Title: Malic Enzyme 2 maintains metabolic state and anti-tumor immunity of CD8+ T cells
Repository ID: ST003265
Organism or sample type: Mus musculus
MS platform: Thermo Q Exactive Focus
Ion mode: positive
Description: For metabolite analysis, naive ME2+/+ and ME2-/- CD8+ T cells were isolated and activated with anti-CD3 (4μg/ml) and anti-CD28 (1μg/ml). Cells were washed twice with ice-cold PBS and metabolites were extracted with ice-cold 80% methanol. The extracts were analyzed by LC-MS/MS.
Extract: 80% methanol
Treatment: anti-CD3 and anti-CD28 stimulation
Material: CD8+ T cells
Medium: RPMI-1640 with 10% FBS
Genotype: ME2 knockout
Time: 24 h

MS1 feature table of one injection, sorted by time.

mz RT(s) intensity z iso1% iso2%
350.290 1533 1.6e5 - - -
182.129 1533 1.4e5 - - -
282.048 1533 1.2e5 - - -
970.651 1534 1.5e5 3 91 -
202.180 1534 1.3e5 - - -
299.258 1534 1.2e5 - - -
191.073 1535 1.2e5 - - -
907.079 1536 1.8e5 - - -
934.875 1537 1.4e5 - - -
907.161 1538 3.1e5 - - -
468.389 1538 3.0e5 - - -
475.297 1538 2.6e5 - - -
139.123 1538 2.5e5 - - -
970.900 1538 2.3e5 - - -
906.994 1538 2.1e5 3 113 -
906.911 1538 1.6e5 3 112 -
556.442 1538 1.6e5 - - -
989.267 1538 1.1e5 - - -
989.358 1539 2.4e5 - - -
460.294 1539 1.6e5 - - -
492.324 1539 1.5e5 - - -
379.305 1539 1.1e5 - - -
451.363 1539 1.1e5 - - -
991.447 1539 1.1e5 - - -
305.053 1539 4.5e5 - - -
424.363 1539 2.5e5 - - -
504.320 1539 2.0e5 - - -
371.163 1539 2.0e5 - - -
837.458 1539 1.6e5 - - -
989.721 1539 1.4e5 - - -
548.346 1539 1.1e5 - - -
357.147 1539 1.1e5 - - -
283.071 1540 4.8e5 - - -
989.539 1540 2.8e5 - - -
512.416 1540 2.4e5 - - -
989.448 1540 2.0e5 - - -
710.186 1540 1.4e5 - - -
380.337 1541 3.2e5 - - -
307.045 1541 2.4e5 - - -
275.258 1541 2.4e5 - - -
305.269 1541 1.9e5 - - -
432.280 1541 1.6e5 - - -
322.295 1541 1.5e5 - - -
837.534 1541 1.5e5 - - -
564.359 1541 1.5e5 - - -
320.288 1541 1.5e5 - - -
363.310 1542 2.7e5 - - -
136.062 1542 2.3e5 - - -
364.342 1542 1.3e5 - - -
388.254 1542 1.1e5 - - -
336.311 1543 6.2e5 1 20 -
341.266 1543 2.7e5 - - -
320.256 1543 1.9e5 - - -
520.333 1543 1.8e5 - - -
396.332 1543 1.4e5 - - -
369.263 1543 1.2e5 - - -
319.284 1544 7.2e5 - - -
352.306 1544 4.0e5 - - -
335.279 1544 4.0e5 1 22 -
355.245 1544 1.9e5 - - -
333.300 1544 1.9e5 - - -
376.318 1544 1.6e5 - - -
476.307 1544 1.4e5 - - -
289.274 1544 1.2e5 - - -
297.240 1544 1.1e5 - - -
95.085 1544 1.1e5 - - -
286.220 1544 1.1e5 - - -
291.253 1545 2.9e5 - - -
221.089 1545 1.5e5 - - -
244.263 1546 1.6e5 - - -
181.170 1546 1.1e5 - - -
268.104 1548 2.3e5 - - -
224.176 1548 1.2e5 - - -
98.071 1549 3.9e5 - - -
219.174 1549 2.9e5 - - -
223.098 1549 1.1e5 - - -
209.082 1553 2.0e5 - - -
